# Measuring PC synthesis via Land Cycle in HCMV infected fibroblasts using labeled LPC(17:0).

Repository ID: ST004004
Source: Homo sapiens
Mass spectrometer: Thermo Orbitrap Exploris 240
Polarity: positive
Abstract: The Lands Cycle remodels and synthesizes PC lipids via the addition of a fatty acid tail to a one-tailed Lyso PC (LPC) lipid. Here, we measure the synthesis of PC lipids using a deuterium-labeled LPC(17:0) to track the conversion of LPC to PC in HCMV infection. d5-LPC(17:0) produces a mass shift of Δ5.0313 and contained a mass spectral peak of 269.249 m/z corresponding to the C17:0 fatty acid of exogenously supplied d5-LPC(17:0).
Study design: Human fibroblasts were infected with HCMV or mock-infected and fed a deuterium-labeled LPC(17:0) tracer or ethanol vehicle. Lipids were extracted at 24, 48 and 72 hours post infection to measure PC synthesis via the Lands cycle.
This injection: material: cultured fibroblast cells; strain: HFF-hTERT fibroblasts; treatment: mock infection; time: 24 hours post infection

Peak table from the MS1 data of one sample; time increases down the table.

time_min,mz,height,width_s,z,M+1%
27.27,363.253,5.7e4,16,-,-
27.27,700.251,5.4e4,16,-,-
27.29,440.302,5.0e4,16,-,-
27.33,776.232,9.5e4,5,1,63
27.38,400.181,1.1e5,69,-,-
27.38,336.326,4.9e4,13,-,-
27.40,395.226,1.0e5,86,-,-
27.41,363.157,8.0e4,83,1,32
27.42,261.148,6.4e4,17,-,-
27.42,409.162,5.1e4,35,-,-
27.44,435.322,1.9e5,12,-,-
27.44,436.343,5.3e4,12,-,-
27.45,803.542,3.3e5,11,1,63
27.45,451.361,1.8e5,13,1,17
27.45,798.587,9.9e4,10,1,48
27.45,485.273,8.2e4,24,-,-
27.45,615.538,6.0e4,17,-,-
27.45,474.379,5.7e4,12,-,-
27.45,480.396,5.5e4,12,-,-
27.47,464.373,2.4e5,15,1,32
27.47,429.240,2.1e5,14,-,-
27.47,420.219,5.3e4,17,-,-
27.48,279.159,5.4e5,13,1,19
27.48,394.222,4.3e5,90,-,-
27.48,490.389,2.1e5,14,1,36
27.48,465.355,6.7e4,10,-,-
27.48,436.325,5.4e4,10,-,-
27.49,371.316,2.6e5,12,1,25
27.49,312.326,2.6e5,12,-,-
27.49,558.473,1.2e5,48,-,-
27.49,425.362,8.3e4,12,-,-
27.49,472.436,8.2e4,11,-,-
27.49,702.399,4.8e4,9,-,-
27.51,441.225,4.1e5,72,-,-
27.51,381.167,1.8e5,81,1,29
27.51,430.244,6.9e4,11,-,-
27.53,313.329,6.5e4,10,-,-
27.55,321.315,1.1e5,8,-,-
27.56,439.462,1.7e5,7,1,31
27.56,934.639,1.3e5,4,1,71
